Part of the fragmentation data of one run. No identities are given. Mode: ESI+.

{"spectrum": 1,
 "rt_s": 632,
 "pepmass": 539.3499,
 "mass": [539.3483, 537.3428, 536.3041, 282.2682, 429.3661, 152.9380, 458.0545, 492.2722, 537.2344, 265.2486, 289.1412, 536.5892, 235.0271, 375.2339, 506.3604, 89.0589, 411.0332, 466.2367, 496.1753, 226.0486, 383.9942, 411.8342],
 "y": [100, 15, 15, 13, 11, 10, 9, 9, 9, 9, 9, 9, 9, 8, 8, 8, 8, 8, 8, 7, 7, 7]}

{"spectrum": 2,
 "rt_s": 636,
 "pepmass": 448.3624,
 "mass": [448.3621, 184.0732, 189.0044, 386.1703, 125.0022, 387.1633, 167.0356, 86.0958, 135.0063, 152.9964, 215.0062, 196.0172, 179.0193, 193.0515, 411.2164, 141.0123, 176.9906, 237.0507, 138.9362, 206.9974, 254.1431, 318.0588],
 "y": [100, 63, 43, 39, 37, 37, 36, 34, 34, 34, 34, 32, 32, 30, 29, 28, 27, 27, 25, 25, 25, 25]}

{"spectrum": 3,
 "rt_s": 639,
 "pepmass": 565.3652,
 "mass": [565.3627, 435.3035, 413.7980, 478.7348, 418.7761, 184.0780, 369.1463, 435.2735, 534.2058, 185.8546, 270.0815, 507.2554, 524.3433, 296.8979, 519.0681, 399.8062, 412.0211, 472.3005, 411.0292, 245.1021, 563.3215, 326.0288],
 "y": [100, 3, 2, 2, 1, 1, 1, 1, 1, 1, 1, 1, 1, 1, 1, 1, 1, 1, 1, 1, 1, 1]}

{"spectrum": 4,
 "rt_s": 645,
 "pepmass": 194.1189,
 "mass": [194.1189, 135.0473, 146.9761, 191.1151, 113.9425, 167.9592, 125.9627, 153.0735, 177.0629, 137.9643, 127.9852],
 "y": [100, 32, 12, 9, 8, 7, 6, 6, 6, 6, 5]}

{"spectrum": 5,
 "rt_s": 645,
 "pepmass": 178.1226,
 "mass": [178.1240, 119.0480, 136.1013, 160.9862, 135.9213, 138.0905, 155.9740, 154.9417, 135.8915],
 "y": [100, 17, 8, 7, 6, 5, 5, 4, 3]}

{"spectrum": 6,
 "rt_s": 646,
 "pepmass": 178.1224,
 "mass": [178.1243, 119.0482, 159.0074],
 "y": [100, 18, 7]}

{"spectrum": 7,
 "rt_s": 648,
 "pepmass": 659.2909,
 "mass": [659.2905, 184.0722, 503.4122, 639.4298, 468.2433, 456.8793, 597.8148, 177.1175, 259.1735, 191.0698, 221.1137, 274.0067, 647.5109, 255.9610, 497.2934, 506.3460, 519.2698, 387.8041, 423.0218, 574.2618, 608.7112, 639.3067],
 "y": [100, 7, 7, 7, 6, 6, 6, 5, 5, 5, 4, 4, 4, 4, 4, 4, 4, 4, 4, 4, 4, 4]}

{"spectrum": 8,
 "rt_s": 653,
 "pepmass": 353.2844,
 "mass": [353.2820, 351.2307, 351.2918, 335.2966, 349.1728, 331.6996, 184.9325, 311.1729, 205.1616, 292.2573, 311.1436, 333.8169, 236.1439, 255.0799, 114.9675, 173.0105, 218.1362, 351.1152, 153.9976, 264.0958, 322.1795, 183.0369],
 "y": [100, 38, 12, 9, 7, 6, 6, 6, 6, 6, 6, 6, 5, 5, 5, 5, 5, 5, 5, 5, 5, 4]}

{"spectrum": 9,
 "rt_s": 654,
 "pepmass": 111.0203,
 "mass": [79.0000, 97.0109, 88.0043, 109.0177, 89.0015, 83.9975, 98.0066, 79.9972, 100.0143, 91.0064, 106.0189, 92.9991],
 "y": [100, 71, 61, 46, 42, 33, 25, 21, 19, 14, 11, 9]}

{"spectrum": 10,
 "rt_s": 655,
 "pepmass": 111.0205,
 "mass": [97.0099, 88.0056, 78.9982, 109.0191, 106.0141, 83.9970, 89.0025, 101.0121, 107.0171, 99.0000, 93.0015, 100.0139, 92.0049, 97.9972, 87.0038],
 "y": [100, 68, 47, 37, 35, 24, 22, 18, 10, 10, 10, 8, 8, 8, 7]}

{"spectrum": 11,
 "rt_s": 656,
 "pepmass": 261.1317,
 "mass": [261.1313, 244.8859, 248.1001, 176.8781, 201.0086, 232.8719, 233.1340, 189.8708, 231.0193, 201.9753, 259.0440],
 "y": [100, 11, 11, 8, 8, 8, 7, 7, 7, 5, 4]}

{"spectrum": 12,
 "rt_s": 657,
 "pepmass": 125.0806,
 "mass": [115.9624, 96.0447, 115.0294, 103.9407, 122.0243, 80.0501, 78.0276],
 "y": [100, 63, 63, 51, 39, 37, 32]}

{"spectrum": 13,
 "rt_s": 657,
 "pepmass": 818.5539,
 "mass": [184.0731, 818.5515, 815.6976, 185.0774, 124.9989, 816.7043, 814.6323, 816.6476],
 "y": [100, 38, 8, 6, 5, 4, 4, 2]}

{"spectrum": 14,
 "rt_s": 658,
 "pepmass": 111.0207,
 "mass": [88.0045, 97.0095, 100.0129, 78.9990, 98.0072, 109.0209, 106.0128, 100.9966, 84.9966, 99.0134, 111.0201, 96.9651],
 "y": [100, 85, 41, 23, 21, 19, 16, 11, 11, 11, 10, 9]}

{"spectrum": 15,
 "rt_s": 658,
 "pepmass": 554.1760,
 "mass": [371.1025, 223.0647, 355.0720, 299.0610, 225.0435, 372.1029, 207.0319, 373.1010, 281.0503, 266.9985, 224.0690, 356.0734, 285.0097, 297.0844, 300.0696, 283.0296, 374.0944, 282.0529, 301.0621, 265.0190, 357.0630, 268.0031],
 "y": [100, 78, 72, 49, 48, 45, 33, 25, 24, 22, 21, 20, 16, 16, 12, 10, 10, 9, 9, 9, 9, 8]}

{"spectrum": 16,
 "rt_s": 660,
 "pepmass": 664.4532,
 "mass": [523.4395, 664.4482, 524.4434, 646.4493, 661.4358, 647.4478, 524.4819, 234.0022, 191.0286, 435.2622, 303.1037, 525.4680, 648.4464, 312.3018, 173.0128, 523.1053, 526.1685, 484.1516, 522.9002, 226.9646, 362.0453, 382.1752],
 "y": [100, 89, 49, 28, 18, 17, 12, 12, 10, 10, 9, 9, 9, 9, 9, 9, 9, 8, 8, 7, 7, 7]}

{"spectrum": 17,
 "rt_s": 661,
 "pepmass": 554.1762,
 "mass": [371.1007, 223.0655, 299.0628, 372.1049, 207.0342, 355.0684, 285.0083, 225.0389, 281.0509, 267.0002, 373.0960, 519.1442, 286.0137, 414.7749, 190.9987, 412.7734, 391.1638, 287.0112, 394.0222, 550.6337, 283.0266, 356.0650],
 "y": [100, 79, 77, 43, 38, 37, 33, 32, 31, 31, 24, 18, 17, 16, 15, 14, 12, 11, 10, 10, 10, 10]}

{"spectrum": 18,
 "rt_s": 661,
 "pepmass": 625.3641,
 "mass": [625.3652, 527.3889, 261.1267, 359.1052, 528.3893, 98.9829, 529.3873, 263.1239, 622.0300, 114.0414, 456.1308, 267.2812, 623.0278, 262.1307, 382.2435, 156.0886, 533.1639, 142.0921, 367.1268, 623.4038, 137.1353, 175.0584],
 "y": [100, 62, 37, 26, 21, 10, 10, 10, 9, 8, 8, 7, 7, 6, 6, 5, 5, 5, 5, 5, 5, 5]}

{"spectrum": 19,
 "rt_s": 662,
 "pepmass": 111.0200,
 "mass": [88.0043, 97.0066, 98.0014, 78.9989, 79.9945, 88.9991, 109.0193, 79.0250, 78.9768, 79.0553],
 "y": [100, 72, 24, 17, 16, 15, 11, 11, 8, 5]}

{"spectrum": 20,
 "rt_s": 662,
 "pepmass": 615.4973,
 "mass": [615.4940, 613.4811, 354.1935, 140.0658, 613.3922, 613.2827, 612.3829, 184.9874, 342.2382],
 "y": [100, 91, 4, 3, 3, 2, 2, 2, 2]}

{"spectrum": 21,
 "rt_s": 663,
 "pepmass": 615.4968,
 "mass": [615.4965, 613.4817, 311.2623, 320.1717, 613.3531, 368.0773, 361.2589, 133.0901, 581.4001, 313.2777, 338.2737, 257.2524, 355.0461, 613.7806, 123.0411, 553.3723, 298.3095, 328.1711, 472.3680, 595.5450, 131.9883, 335.2113],
 "y": [100, 68, 4, 3, 3, 3, 3, 3, 3, 3, 3, 3, 3, 3, 2, 2, 2, 2, 2, 2, 2, 2]}

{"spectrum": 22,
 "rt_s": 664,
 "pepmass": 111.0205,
 "mass": [88.0055, 79.0002, 97.0077, 84.9949, 106.0141, 98.0064, 88.0965, 111.0204, 107.0114, 87.9423],
 "y": [100, 59, 48, 28, 22, 22, 21, 20, 18, 7]}

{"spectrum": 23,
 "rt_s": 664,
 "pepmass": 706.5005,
 "mass": [184.0732, 706.5055, 185.0769, 124.9965, 460.1350, 625.9409, 104.1198, 524.3817, 265.2748, 585.4316, 189.0129, 703.5605],
 "y": [100, 75, 7, 4, 2, 2, 2, 2, 2, 2, 2, 2]}

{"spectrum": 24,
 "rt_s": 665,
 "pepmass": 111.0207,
 "mass": [88.0045, 100.0139, 97.0081, 109.0178, 78.9989, 101.0098, 89.0009, 111.0224, 108.0494],
 "y": [100, 76, 49, 31, 28, 24, 17, 14, 7]}

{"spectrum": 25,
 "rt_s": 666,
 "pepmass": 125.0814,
 "mass": [125.0775, 115.9639, 80.0599, 82.0646, 112.9496, 84.9436, 84.0468],
 "y": [100, 38, 28, 28, 16, 15, 13]}

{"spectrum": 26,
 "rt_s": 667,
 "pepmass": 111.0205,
 "mass": [88.0049, 109.0194, 100.0118, 106.0152, 97.0111, 78.9975, 98.0100, 89.0034, 83.9967, 101.0101, 105.8478],
 "y": [100, 70, 48, 34, 30, 24, 21, 19, 16, 16, 8]}

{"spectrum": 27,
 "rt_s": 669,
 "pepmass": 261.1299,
 "mass": [261.1338, 217.1447, 124.0885, 233.1503, 231.0448, 131.0671, 243.1148, 244.1203, 129.9702],
 "y": [100, 30, 12, 12, 12, 9, 8, 8, 8]}

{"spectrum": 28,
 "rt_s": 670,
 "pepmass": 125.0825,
 "mass": [125.0823, 115.9642, 110.0382, 108.0475],
 "y": [100, 51, 26, 19]}

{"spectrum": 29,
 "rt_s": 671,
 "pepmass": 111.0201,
 "mass": [88.0043, 97.0101, 109.0186, 100.0125, 78.9995, 98.0021, 83.9863, 106.0126, 98.9983, 107.0133, 111.0199],
 "y": [100, 76, 41, 40, 32, 18, 15, 15, 13, 13, 10]}

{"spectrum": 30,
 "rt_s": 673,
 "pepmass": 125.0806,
 "mass": [125.0809, 115.9638, 80.0476, 84.0567, 116.9604],
 "y": [100, 48, 21, 19, 18]}

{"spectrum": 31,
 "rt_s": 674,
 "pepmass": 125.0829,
 "mass": [125.0806, 115.9662, 122.0236, 80.0507],
 "y": [100, 15, 13, 9]}

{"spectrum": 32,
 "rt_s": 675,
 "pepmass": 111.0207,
 "mass": [88.0050, 97.0094, 91.0066, 78.9978, 79.9948, 109.0142, 100.0274, 89.0080, 97.9972, 105.9899, 100.0147, 78.9370, 83.9992, 106.0162, 78.9780, 92.9031, 92.9913, 108.1286],
 "y": [100, 57, 17, 14, 10, 10, 10, 9, 7, 7, 7, 6, 5, 5, 4, 3, 3, 2]}

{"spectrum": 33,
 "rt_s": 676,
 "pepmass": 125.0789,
 "mass": [78.0339, 115.9607, 83.0589, 116.9589, 102.9526, 84.9471, 80.0486],
 "y": [100, 86, 55, 45, 43, 35, 33]}

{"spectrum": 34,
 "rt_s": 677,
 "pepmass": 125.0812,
 "mass": [125.0773, 115.9632, 112.9411, 116.9823, 118.9601, 108.0127],
 "y": [100, 72, 20, 20, 17, 16]}

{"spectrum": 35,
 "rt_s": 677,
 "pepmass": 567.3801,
 "mass": [567.3812, 565.3678, 310.3115, 438.3218, 565.2642, 169.2051, 437.3144, 466.3036, 185.0759, 222.9323, 417.7825, 82.0696, 465.3123, 565.2266, 83.0208, 378.2280, 436.0984, 515.3123, 526.0102, 527.4872, 293.1808, 460.4683],
 "y": [100, 2, 2, 1, 1, 1, 1, 1, 1, 1, 1, 1, 1, 1, 1, 1, 1, 1, 1, 1, 1, 1]}

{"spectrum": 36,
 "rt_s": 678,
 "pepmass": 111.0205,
 "mass": [97.0084, 79.0001, 88.0040, 100.0079, 83.9964, 98.0065, 84.9943, 111.0175, 92.9978, 80.9935, 102.9573],
 "y": [100, 82, 81, 43, 33, 31, 20, 20, 18, 18, 15]}

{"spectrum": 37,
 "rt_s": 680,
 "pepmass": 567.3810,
 "mass": [567.3787, 551.4474, 552.4504, 264.2643, 565.3530, 391.3484, 565.4149, 184.0769, 564.3211, 193.0277, 481.0662, 171.9682, 414.9290, 565.5234, 565.5680, 565.4583, 236.8440, 506.3777, 564.1695, 239.1446, 283.1073, 400.7179],
 "y": [100, 11, 8, 7, 7, 5, 5, 5, 5, 4, 4, 4, 3, 3, 3, 3, 3, 3, 3, 3, 3, 3]}

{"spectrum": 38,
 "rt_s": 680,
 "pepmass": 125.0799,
 "mass": [125.0795, 115.9630, 116.9728, 78.0335, 95.0824, 84.0429, 123.0565, 84.0631, 107.0615, 104.9418],
 "y": [100, 69, 55, 55, 32, 29, 29, 24, 24, 23]}

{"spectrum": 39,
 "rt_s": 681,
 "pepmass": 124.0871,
 "mass": [124.0886, 78.0343, 115.9677, 116.9718, 84.0454],
 "y": [100, 6, 4, 4, 4]}

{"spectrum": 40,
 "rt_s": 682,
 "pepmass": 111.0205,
 "mass": [97.0094, 88.0031, 100.0113, 98.0068, 83.9946, 84.9922, 106.0164, 93.0013, 89.0046, 109.0178],
 "y": [100, 91, 39, 26, 21, 17, 16, 15, 12, 12]}

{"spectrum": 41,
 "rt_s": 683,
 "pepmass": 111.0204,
 "mass": [78.9999, 88.0042, 97.0093, 109.0207, 98.0084, 92.9990, 83.9968, 111.0188, 89.0034],
 "y": [100, 65, 45, 41, 34, 17, 16, 14, 13]}

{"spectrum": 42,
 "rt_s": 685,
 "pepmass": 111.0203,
 "mass": [88.0045, 100.0137, 97.0097, 78.9976, 109.0182, 106.0158, 89.0024, 79.9986, 92.0054, 101.0152, 93.0028],
 "y": [100, 41, 31, 31, 23, 20, 20, 14, 11, 11, 9]}

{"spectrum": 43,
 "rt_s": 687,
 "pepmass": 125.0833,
 "mass": [125.0821, 84.0442, 115.9716, 116.9741, 84.9488, 117.9589],
 "y": [100, 7, 6, 6, 6, 6]}

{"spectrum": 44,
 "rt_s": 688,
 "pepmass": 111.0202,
 "mass": [88.0039, 97.0102, 98.0012, 111.0186, 109.0166, 106.0114, 83.9991, 79.9971, 98.0174, 89.0027, 100.0106, 99.9529],
 "y": [100, 81, 22, 21, 17, 14, 13, 11, 10, 9, 7, 5]}

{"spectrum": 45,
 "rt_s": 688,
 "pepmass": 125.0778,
 "mass": [115.9634, 78.0346, 80.0466, 105.0088, 116.9704],
 "y": [100, 82, 72, 62, 56]}

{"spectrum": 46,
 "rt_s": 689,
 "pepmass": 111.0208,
 "mass": [97.0079, 88.0054, 78.9996, 100.0125, 111.0216, 109.0177, 89.0035, 93.0026, 102.9716, 102.1030],
 "y": [100, 95, 85, 62, 50, 40, 32, 24, 17, 15]}

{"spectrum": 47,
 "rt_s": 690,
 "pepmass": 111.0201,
 "mass": [97.0094, 88.0041, 100.0136, 109.0165, 106.0122, 101.0151, 91.0086, 78.9980, 98.0083, 87.0047, 79.9963, 91.9906, 107.0152],
 "y": [100, 69, 58, 26, 19, 16, 13, 12, 12, 12, 11, 10, 9]}

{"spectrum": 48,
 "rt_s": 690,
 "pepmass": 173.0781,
 "mass": [173.0780, 130.0613],
 "y": [100, 16]}

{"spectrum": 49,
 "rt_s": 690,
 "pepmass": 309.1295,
 "mass": [309.1328, 307.1945, 270.2821, 279.1668, 112.0364, 230.8741, 267.1542, 236.8280, 247.9088, 232.0851, 258.8615, 307.1502, 254.1412, 163.0667],
 "y": [100, 55, 36, 28, 24, 20, 20, 19, 17, 17, 17, 16, 15, 13]}

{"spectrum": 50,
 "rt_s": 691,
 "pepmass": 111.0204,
 "mass": [97.0087, 88.0033, 98.0017, 100.0164, 109.0196, 89.0034, 91.0034, 92.0053, 107.0176, 79.0003, 84.0000, 101.0061],
 "y": [100, 82, 34, 18, 17, 15, 13, 13, 12, 9, 9, 7]}

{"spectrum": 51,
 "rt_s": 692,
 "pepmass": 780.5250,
 "mass": [184.0731, 621.4932, 762.5242, 763.5161, 146.9818, 622.4935, 778.5759, 185.0748, 722.5460, 723.4799, 599.5045, 313.2736, 764.5426, 101.0747, 637.5588, 777.3579, 778.5184, 763.4600, 777.5214, 600.4387, 123.0538, 143.0902],
 "y": [100, 16, 13, 10, 6, 5, 4, 4, 3, 3, 3, 3, 3, 3, 3, 3, 2, 2, 2, 2, 2, 2]}

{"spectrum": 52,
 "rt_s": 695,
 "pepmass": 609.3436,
 "mass": [609.3414, 337.2768, 506.3606, 446.7657, 313.2729, 607.4334, 606.4452, 575.5035, 606.4105, 311.2589, 412.7342, 607.3272, 607.4805, 291.8386, 171.0345, 328.2660, 606.9161, 586.7901, 123.0540, 280.1626, 447.2673, 270.9818],
 "y": [100, 22, 16, 15, 15, 15, 14, 12, 11, 11, 11, 11, 11, 10, 9, 9, 9, 8, 8, 8, 8, 8]}

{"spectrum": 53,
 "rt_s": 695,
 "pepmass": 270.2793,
 "mass": [270.2806, 268.2584, 234.8950, 118.9339, 132.9892, 152.9965, 83.0859, 97.1024, 221.1164, 157.9966, 129.0537, 114.1317, 252.2668, 186.9469],
 "y": [100, 5, 4, 4, 4, 3, 3, 3, 3, 2, 2, 2, 2, 2]}

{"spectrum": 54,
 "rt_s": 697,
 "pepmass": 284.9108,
 "mass": [261.9003, 215.8908, 210.8837, 220.8670, 273.9433, 200.1150, 116.9711, 230.9058, 233.9045, 98.1036, 241.9901, 217.8913, 192.8775, 269.2126, 278.0312, 243.1344, 216.8849, 229.0430, 233.8722, 263.8875, 265.1407, 162.9078],
 "y": [100, 93, 84, 59, 54, 48, 46, 46, 46, 41, 41, 39, 38, 38, 38, 36, 34, 33, 33, 31, 30, 28]}

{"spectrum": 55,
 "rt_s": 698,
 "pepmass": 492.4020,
 "mass": [492.4049, 375.1784, 318.9886, 137.0065, 210.0559, 149.0920, 232.1687, 347.1791, 133.0316, 260.8986, 284.0179, 405.1838, 445.0533, 267.0750, 333.9887, 355.9448, 225.0719, 296.3256, 423.2735, 490.3655, 139.0334, 183.0464],
 "y": [100, 7, 5, 4, 4, 4, 4, 4, 4, 4, 4, 4, 4, 3, 3, 3, 3, 3, 3, 3, 3, 3]}

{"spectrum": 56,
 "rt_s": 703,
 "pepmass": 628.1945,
 "mass": [371.1025, 355.0711, 223.0638, 372.1026, 445.1132, 373.0985, 285.0120, 356.0701, 299.0604, 281.0532, 225.0438, 266.9989, 224.0652, 446.1224, 357.0707, 207.0314, 297.0845, 300.0637, 341.0191, 359.0263, 227.0433, 149.0448],
 "y": [100, 54, 43, 25, 21, 20, 19, 19, 17, 16, 16, 15, 13, 13, 12, 9, 8, 7, 7, 7, 6, 5]}

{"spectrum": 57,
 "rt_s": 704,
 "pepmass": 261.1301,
 "mass": [261.1289, 101.0996, 243.8899, 227.1273, 231.8808, 146.0001, 230.8759, 222.8654, 124.1217, 158.1100, 176.9890, 150.0648, 192.1397, 259.1482, 210.8903],
 "y": [100, 12, 10, 9, 8, 8, 8, 7, 7, 6, 6, 5, 5, 5, 4]}

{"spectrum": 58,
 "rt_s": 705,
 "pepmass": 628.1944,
 "mass": [371.1010, 355.0684, 223.0630, 372.1021, 445.1211, 299.0598, 225.0438, 373.0989, 281.0508, 267.0016, 357.0664, 297.0838, 356.0728, 207.0324, 285.0096, 446.1202, 447.1183, 224.0641, 359.0272, 429.0873, 282.0482, 298.0847],
 "y": [100, 48, 40, 33, 23, 19, 18, 16, 15, 13, 12, 12, 12, 11, 11, 11, 8, 8, 7, 5, 5, 5]}

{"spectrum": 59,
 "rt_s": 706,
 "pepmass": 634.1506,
 "mass": [634.1483, 225.0373, 375.0989, 224.0707, 225.0583, 631.4377, 358.0730, 207.0370, 372.1035, 357.0691, 301.0730, 287.0223, 361.0312, 300.0623, 373.0921, 285.0112, 301.0634, 355.0690, 356.0698, 448.1221, 220.0177, 299.0530],
 "y": [100, 37, 32, 26, 24, 24, 23, 19, 19, 18, 17, 17, 15, 14, 14, 14, 14, 13, 12, 12, 12, 12]}

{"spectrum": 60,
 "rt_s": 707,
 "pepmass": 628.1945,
 "mass": [371.0994, 355.0722, 223.0642, 299.0627, 207.0325, 281.0520, 372.0971, 225.0429, 356.0697, 266.9997, 285.0052, 300.0612, 429.0900, 445.1190, 297.0818, 373.0773, 373.0990, 357.0723, 258.1678, 372.1606, 224.0625, 268.9885],
 "y": [100, 71, 47, 33, 32, 25, 24, 23, 23, 22, 16, 14, 14, 13, 11, 9, 9, 8, 7, 7, 6, 6]}

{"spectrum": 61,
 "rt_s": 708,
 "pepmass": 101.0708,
 "mass": [101.0718],
 "y": [100]}

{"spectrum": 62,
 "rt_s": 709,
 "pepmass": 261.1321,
 "mass": [261.1289, 243.8938, 240.9425, 151.1088, 161.0981, 231.9041, 135.0056, 203.1092],
 "y": [100, 19, 18, 9, 8, 8, 8, 5]}

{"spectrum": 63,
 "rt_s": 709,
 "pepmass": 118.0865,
 "mass": [118.0867, 114.1441],
 "y": [100, 10]}

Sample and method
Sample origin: Mus musculus
Mass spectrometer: maXis
Sample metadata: health: autism spectrum disorder model
Study: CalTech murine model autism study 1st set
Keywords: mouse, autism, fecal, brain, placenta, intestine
